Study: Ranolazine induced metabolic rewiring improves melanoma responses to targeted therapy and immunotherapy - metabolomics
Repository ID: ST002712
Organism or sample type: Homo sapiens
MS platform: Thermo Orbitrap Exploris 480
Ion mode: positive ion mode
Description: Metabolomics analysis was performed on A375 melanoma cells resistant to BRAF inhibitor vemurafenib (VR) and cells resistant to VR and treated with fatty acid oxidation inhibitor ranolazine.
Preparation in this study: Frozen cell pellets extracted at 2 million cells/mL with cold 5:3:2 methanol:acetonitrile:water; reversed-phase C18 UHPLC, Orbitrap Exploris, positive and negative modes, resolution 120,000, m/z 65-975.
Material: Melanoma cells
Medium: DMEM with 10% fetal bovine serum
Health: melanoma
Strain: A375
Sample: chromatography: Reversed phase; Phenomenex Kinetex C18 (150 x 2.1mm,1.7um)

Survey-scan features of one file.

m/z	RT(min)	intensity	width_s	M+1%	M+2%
122.071	2.86	2.2e5	3	-	-
125.090	2.86	2.0e5	1	-	-
140.068	2.86	1.5e5	1	-	-
138.103	2.86	1.2e5	3	-	-
70.065	2.86	1.1e5	2	-	-
114.103	2.86	1.0e5	2	-	-
766.537	2.86	1.0e5	7	48	-
194.140	2.86	9.0e4	1	-	-
573.396	2.86	8.3e4	6	-	-
192.124	2.86	8.1e4	1	-	-
455.334	2.86	5.1e4	2	-	-
648.395	2.87	5.4e4	1	-	-
523.884	2.88	3.7e5	3	35	-
378.757	2.88	3.4e5	5	-	-
234.634	2.88	2.3e5	6	-	-
738.033	2.88	9.1e4	6	-	-
818.606	2.88	4.6e4	8	-	-
683.544	2.88	2.9e5	2	43	-
84.510	2.88	2.0e5	21	-	-
769.053	2.88	9.3e4	2	38	-
782.061	2.88	8.8e4	3	-	-
783.068	2.88	8.5e4	2	-	-
255.645	2.88	8.0e4	7	-	-
769.593	2.88	5.6e4	5	-	-
795.068	2.88	5.0e4	3	-	-
256.643	2.88	4.6e4	7	-	-
792.553	2.88	4.5e4	14	56	-
123.079	2.88	5.4e5	3	-	-
95.060	2.88	2.8e5	2	-	-
136.087	2.88	1.6e5	3	-	-
795.573	2.88	1.5e5	24	-	-
82.053	2.88	1.0e5	4	-	-
236.130	2.88	5.4e4	4	-	-
213.619	2.88	5.4e4	5	-	-
359.747	2.88	5.3e4	3	-	-
348.311	2.88	4.6e4	2	-	-
523.382	2.89	5.1e5	3	-	-
161.082	2.89	1.7e5	4	-	-
120.056	2.89	8.2e4	4	-	-
108.068	2.89	7.6e4	2	-	-
688.521	2.89	5.5e4	3	103	-
108.056	2.89	4.7e4	2	-	-
744.590	2.90	4.8e4	13	-	-
780.552	2.90	7.1e5	14	54	-
239.237	2.90	2.4e5	3	16	-
379.259	2.90	1.7e5	4	30	-
121.064	2.90	1.1e5	9	-	-
357.246	2.90	8.2e4	4	-	-
233.134	2.90	6.2e4	6	-	-
254.645	2.91	3.1e5	8	28	-
188.000	2.91	2.7e5	6	-	-
830.568	2.91	1.7e5	12	-	-
235.132	2.91	1.4e5	6	-	-
729.524	2.91	1.0e5	14	-	-
572.894	2.91	1.0e5	5	37	-
175.098	2.91	9.7e4	4	-	-
740.557	2.91	7.3e4	11	-	-
752.521	2.91	7.3e4	8	-	-
790.575	2.91	6.9e4	5	-	-
738.535	2.91	6.7e4	5	68	-
742.537	2.91	6.5e4	14	-	-
357.747	2.91	6.3e4	4	-	-
359.247	2.91	1.2e5	5	-	-
399.308	2.91	1.1e5	3	-	-
350.327	2.91	5.3e4	5	-	-
585.902	2.91	4.9e4	3	-	-
355.282	2.92	7.4e4	4	-	-
482.405	2.92	5.0e4	4	-	-
140.082	2.93	8.9e5	1	-	-
87.092	2.93	8.5e5	1	-	-
128.118	2.93	7.3e5	1	-	-
126.103	2.93	6.1e5	1	-	-
97.076	2.93	5.8e5	1	-	-
110.071	2.93	5.1e5	1	-	-
112.087	2.93	4.1e5	1	-	-
95.061	2.93	3.6e5	1	-	-
122.071	2.93	3.6e5	1	-	-
98.071	2.93	2.4e5	1	-	-
138.103	2.93	2.2e5	1	-	-
96.068	2.93	2.0e5	1	-	-
113.107	2.93	1.7e5	2	-	-
114.103	2.93	1.4e5	1	-	-
114.074	2.93	1.4e5	1	-	-
140.118	2.93	1.4e5	2	-	-
96.056	2.93	1.2e5	1	-	-
135.079	2.93	1.2e5	1	-	-
131.082	2.93	1.2e5	1	-	-
121.064	2.93	9.8e4	2	-	-
438.379	2.93	9.7e4	3	-	-
84.064	2.93	9.4e4	2	-	-
138.066	2.93	9.1e4	4	-	-
125.107	2.93	9.0e4	1	-	-
101.108	2.93	8.2e4	1	-	-
134.071	2.93	5.3e4	2	-	-
284.331	2.93	1.3e5	12	-	-
754.536	2.93	7.4e5	11	53	-
182.985	2.93	4.3e5	18	-	-
728.521	2.93	2.6e5	14	-	-
140.068	2.93	1.5e5	10	-	-
381.131	2.93	1.4e5	9	24	-
778.536	2.93	1.2e5	9	45	-
804.552	2.93	1.2e5	11	-	-
394.353	2.93	1.0e5	4	24	-
856.583	2.93	6.0e4	11	-	-
698.557	2.93	5.2e4	2	-	-
146.980	2.94	3.1e5	3	-	-
425.215	2.97	8.0e5	11	24	-
828.552	2.97	6.1e4	7	-	-
501.376	2.97	4.6e4	4	-	-
128.118	2.97	6.1e5	2	-	-
126.103	2.97	5.1e5	8	-	-
112.087	2.97	3.1e5	5	-	-
151.098	2.97	1.6e5	2	-	-
167.129	2.97	1.6e5	2	-	-
169.145	2.97	1.5e5	1	-	-
155.129	2.97	1.5e5	2	-	-
114.103	2.97	1.2e5	3	-	-
181.145	2.97	8.5e4	1	-	-
192.124	2.97	7.4e4	2	-	-
180.124	2.97	6.5e4	5	-	-
102.092	2.97	5.1e4	19	-	-
193.145	2.97	4.5e4	6	-	-
496.421	2.98	8.5e4	4	23	-
452.395	2.99	1.3e5	4	29	-
457.350	2.99	1.0e5	4	27	-
408.368	3.00	2.3e5	5	-	-
175.098	3.00	6.2e4	2	-	-
194.115	3.00	4.7e4	11	-	-
369.298	3.01	1.6e5	4	25	-
685.436	3.01	6.4e4	5	51	-
409.372	3.01	5.2e4	5	-	-
672.526	3.01	5.2e4	1	-	-
628.500	3.02	6.1e4	2	-	-
413.324	3.02	3.3e5	3	27	-
120.056	3.02	8.1e4	1	-	-
108.056	3.02	4.5e4	6	-	-
175.098	3.03	6.0e4	6	-	-
584.473	3.04	7.6e4	2	35	-
376.319	3.05	6.1e4	2	-	-
364.342	3.05	1.9e5	5	-	-
408.309	3.05	1.4e5	2	28	-
540.447	3.05	1.3e5	2	35	-
226.180	3.06	1.7e5	2	17	-
228.196	3.06	9.7e4	2	-	-
139.988	3.06	5.8e4	14	-	-
157.050	3.06	5.4e4	9	-	-
299.110	3.06	6.2e5	24	13	-
277.128	3.06	2.8e5	24	-	-
496.421	3.06	2.5e5	1	28	-
247.167	3.06	2.5e5	25	-	-
84.510	3.06	2.0e5	10	-	-
171.149	3.06	1.9e5	25	-	-
170.096	3.06	1.3e5	25	-	-
217.105	3.06	9.5e4	24	-	-
501.376	3.06	8.9e4	1	-	-
441.189	3.06	6.7e4	2	-	-
383.204	3.06	6.4e4	10	-	-
740.521	3.06	6.2e4	11	-	-
610.184	3.06	4.6e4	8	54	-
816.589	3.06	4.4e4	15	75	-
174.128	3.07	2.3e5	24	-	-
158.096	3.07	1.6e5	18	-	-
452.395	3.07	1.5e5	2	32	-
227.410	3.07	9.0e4	4	-	-
144.982	3.07	9.8e5	24	-	-
146.980	3.07	4.7e5	8	-	-
184.986	3.07	2.1e5	20	-	-
88.076	3.07	2.0e5	24	-	-
69.045	3.07	1.7e5	24	-	-
100.112	3.07	1.6e5	25	-	-
102.128	3.07	1.5e5	25	-	-
186.981	3.07	8.0e4	18	-	-
199.180	3.07	6.3e4	24	-	-
203.091	3.08	5.8e4	24	-	-
87.092	3.09	7.8e5	2	4	-
123.079	3.09	6.0e5	1	7	-
97.076	3.09	4.5e5	5	-	-
111.092	3.09	3.9e5	5	-	-
95.061	3.09	3.2e5	1	-	-
113.107	3.09	2.2e5	1	-	-
107.061	3.09	1.8e5	1	-	-
138.103	3.09	1.5e5	2	-	-
96.056	3.09	1.1e5	1	-	-
148.087	3.09	9.4e4	3	-	-
125.107	3.09	9.2e4	5	-	-
108.068	3.09	8.1e4	3	-	-
455.334	3.10	1.6e5	2	31	-
450.379	3.10	8.4e4	3	33	-
241.140	3.10	5.7e4	2	-	-
128.118	3.11	3.9e5	2	-	-
228.196	3.11	3.5e5	2	16	-
244.191	3.11	2.0e5	2	18	-
408.308	3.11	7.5e4	2	-	-
146.980	3.12	4.4e5	3	-	-
226.180	3.12	2.0e5	2	13	-
209.154	3.12	7.7e4	2	-	-
714.483	3.12	6.6e4	1	88	-
704.452	3.12	9.7e5	3	46	13
647.392	3.12	8.2e5	4	44	-
644.443	3.12	2.6e5	4	-	-
71.382	3.12	1.5e5	4	-	-
664.369	3.12	1.1e5	4	-	-
670.469	3.12	5.7e4	5	44	-
294.155	3.12	5.4e4	24	-	-
699.807	3.12	5.1e4	2	101	-
78.273	3.12	4.8e4	3	-	-
227.408	3.13	9.2e4	3	-	-
140.082	3.14	9.1e5	2	7	-
668.452	3.14	4.5e5	4	42	20
663.366	3.14	2.3e5	4	-	-
114.074	3.14	1.2e5	2	-	-
625.410	3.14	1.2e5	3	53	-
755.485	3.14	9.9e4	2	48	-
709.479	3.14	7.8e4	2	38	-
682.468	3.14	6.6e4	2	-	-
711.495	3.14	6.4e4	3	-	-
645.446	3.14	5.0e4	3	-	-
700.476	3.14	4.7e4	3	-	-
685.132	3.14	8.5e4	2	84	-
71.494	3.14	5.4e4	4	-	-
123.079	3.15	5.2e5	2	-	-
111.020	3.15	3.9e5	2	-	-
649.399	3.15	8.3e4	4	-	-
672.108	3.15	5.1e4	2	-	-
522.437	3.15	3.1e5	2	26	-
74.096	3.15	2.9e5	24	-	-
112.112	3.15	2.7e5	18	-	-
343.286	3.15	1.1e5	10	-	-
90.977	3.15	8.0e4	16	-	-
352.291	3.15	4.8e4	5	41	-
145.986	3.15	4.7e4	19	-	-
146.980	3.15	4.9e5	2	-	-
656.116	3.15	9.5e4	2	136	-
657.433	3.15	8.6e4	2	-	-
671.125	3.15	6.4e4	3	-	-
715.214	3.16	1.4e5	12	68	28
670.791	3.16	1.1e5	2	-	-
283.282	3.16	9.1e4	3	-	-
672.444	3.16	5.3e4	2	-	-
67.042	3.16	4.9e4	19	-	-
407.756	3.16	4.6e4	4	-	-
714.214	3.17	1.9e5	12	-	-
642.758	3.17	6.7e4	2	97	-
657.767	3.17	5.5e4	3	62	-
128.118	3.17	4.7e5	1	-	-
146.980	3.17	4.0e5	1	-	-
97.076	3.17	4.0e5	2	-	-
110.071	3.17	3.6e5	2	-	-
95.061	3.17	3.1e5	2	-	-
136.087	3.17	1.5e5	2	-	-
655.781	3.17	1.4e5	2	-	-
641.106	3.17	1.3e5	2	130	-
138.066	3.17	8.3e4	4	-	-
74.060	3.18	2.1e5	4	-	-
98.071	3.18	2.0e5	2	-	-
101.035	3.18	1.2e5	5	-	-
100.039	3.18	1.2e5	2	-	-
96.056	3.18	1.0e5	2	-	-
135.079	3.18	8.5e4	2	-	-
121.064	3.18	8.4e4	2	-	-
108.068	3.18	6.8e4	2	-	-
628.082	3.18	5.1e4	3	146	-
123.079	3.19	4.4e5	2	-	-
611.755	3.19	1.1e5	2	30	-
626.430	3.19	1.1e5	2	136	-
146.980	3.19	3.9e5	2	-	-
100.063	3.19	2.2e5	1	-	-
107.061	3.19	1.2e5	2	-	-
328.321	3.19	5.2e4	2	-	-
586.374	3.20	2.3e5	2	40	-
597.414	3.20	1.4e5	2	-	-
612.089	3.20	1.3e5	2	57	-
84.510	3.20	1.0e5	4	-	-
598.731	3.20	6.1e4	2	-	-
597.748	3.20	7.3e4	2	-	-
591.329	3.21	1.2e5	2	30	-
597.079	3.21	7.8e4	2	34	-
195.123	3.21	5.6e4	20	-	-
87.092	3.21	7.1e5	1	-	-
126.103	3.21	4.0e5	1	-	-
95.061	3.21	2.6e5	1	-	-
70.065	3.21	1.5e5	6	-	-
359.316	3.22	2.2e5	2	21	-
248.148	3.22	1.4e5	2	30	-
341.305	3.22	1.1e5	2	24	-
268.661	3.22	5.6e4	2	-	-
685.436	3.22	5.5e4	2	49	-
81.045	3.22	8.8e5	1	-	-
582.404	3.22	8.7e4	2	83	-
140.082	3.24	9.3e5	2	7	-
163.098	3.24	5.7e5	3	-	-
97.076	3.24	5.0e5	2	4	-
112.087	3.24	3.9e5	2	-	-
153.113	3.24	3.3e5	4	-	-
95.061	3.24	3.1e5	2	-	-
179.093	3.24	2.7e5	4	-	-
98.071	3.24	2.5e5	2	-	-
70.065	3.24	1.8e5	2	-	-
151.098	3.24	1.8e5	5	-	-
138.103	3.24	1.6e5	4	-	-
155.129	3.24	1.5e5	5	-	-
84.081	3.24	1.5e5	2	-	-
176.106	3.24	1.5e5	4	-	-
140.118	3.24	1.5e5	3	-	-
101.035	3.24	1.3e5	3	-	-
100.039	3.24	1.1e5	1	-	-
152.118	3.24	1.1e5	4	-	-
100.063	3.24	1.1e5	2	-	-
72.044	3.24	9.7e4	1	-	-
567.729	3.24	9.3e4	2	75	-
86.079	3.24	8.7e4	5	-	-
119.086	3.24	8.6e4	4	-	-
121.064	3.24	8.5e4	2	-	-
68.049	3.24	6.8e4	4	-	-
143.082	3.24	6.3e4	4	-	-
117.066	3.24	5.5e4	1	-	-
115.123	3.24	5.4e4	6	-	-
142.098	3.24	4.7e4	6	-	-
569.380	3.24	4.7e4	2	83	-
82.053	3.24	1.2e5	2	-	-
96.056	3.24	1.1e5	4	-	-
129.066	3.24	1.0e5	4	-	-
85.040	3.24	1.0e5	3	-	-
227.410	3.24	8.7e4	5	-	-
820.562	3.24	4.6e4	2	72	-
136.087	3.25	3.3e5	1	-	-
122.071	3.25	3.1e5	2	-	-
161.082	3.25	2.7e5	1	-	-
149.082	3.25	1.9e5	3	-	-
175.098	3.25	1.6e5	1	-	-
135.079	3.25	1.5e5	2	-	-
148.087	3.25	1.2e5	4	-	-
109.076	3.25	1.2e5	2	-	-
150.103	3.25	1.1e5	2	-	-
152.082	3.25	1.1e5	2	-	-
160.074	3.25	1.1e5	4	-	-
120.056	3.25	1.0e5	4	-	-
134.071	3.25	8.3e4	1	-	-
189.113	3.25	7.4e4	8	-	-
188.093	3.25	6.1e4	2	-	-
162.090	3.25	6.0e4	9	-	-
553.053	3.25	5.5e4	2	109	-
166.134	3.25	5.5e4	8	-	-
191.093	3.25	4.9e4	3	-	-
146.980	3.26	4.3e5	4	5	-
88.112	3.26	6.0e4	18	-	-
799.051	3.26	5.6e4	2	55	-
141.102	3.26	5.0e4	10	-	-
101.107	3.27	1.1e5	4	-	-
169.145	3.27	1.0e5	5	-	-
128.118	3.28	9.2e5	1	6	-
126.103	3.28	6.7e5	1	-	-
111.092	3.28	5.8e5	1	7	5
101.071	3.28	3.3e5	5	-	-
99.092	3.28	2.6e5	1	-	-
125.090	3.28	2.5e5	1	-	-
167.129	3.28	1.9e5	4	-	-
131.082	3.28	1.6e5	4	-	-
125.107	3.28	1.4e5	4	-	-
72.081	3.28	1.2e5	1	-	-
114.103	3.28	1.1e5	4	-	-
138.066	3.28	9.8e4	1	-	-
154.134	3.28	9.6e4	6	-	-
108.068	3.28	9.4e4	1	-	-
142.134	3.28	7.6e4	4	-	-
103.087	3.28	5.4e4	4	-	-
139.123	3.28	4.8e4	4	-	-
130.134	3.28	4.8e4	1	-	-
73.076	3.28	4.4e4	5	-	-
227.408	3.28	8.3e4	6	-	-
81.046	3.28	8.1e4	1	-	-
776.537	3.28	5.5e4	2	58	-
441.189	3.28	4.5e4	8	-	-
138.103	3.29	1.8e5	4	-	-
140.118	3.29	1.3e5	3	-	-
114.103	3.29	1.1e5	3	-	-
156.150	3.29	4.7e4	4	-	-
628.195	3.30	8.0e4	2	60	-
110.522	3.30	5.1e4	1	-	-
146.980	3.31	3.5e5	1	-	-
647.392	3.31	4.3e5	2	42	-
685.436	3.31	1.5e5	2	50	-
663.366	3.31	6.5e4	2	41	-
296.258	3.31	5.3e4	2	-	-
114.074	3.32	1.9e5	4	-	-
386.275	3.33	2.4e5	4	48	-
248.148	3.33	1.7e5	12	26	-
565.429	3.33	1.6e5	4	59	-
268.661	3.33	5.7e4	5	-	-
406.788	3.33	5.6e4	5	40	-
744.586	3.33	5.3e4	4	51	-
140.082	3.33	9.5e5	4	-	-
739.606	3.33	4.1e5	3	53	-
95.061	3.33	3.3e5	5	-	-
98.071	3.33	2.0e5	4	-	-
84.510	3.33	1.8e5	4	-	-
107.061	3.33	1.6e5	4	-	-
100.039	3.33	1.2e5	4	-	-
138.066	3.33	8.8e4	4	-	-
149.095	3.33	7.2e4	6	-	-
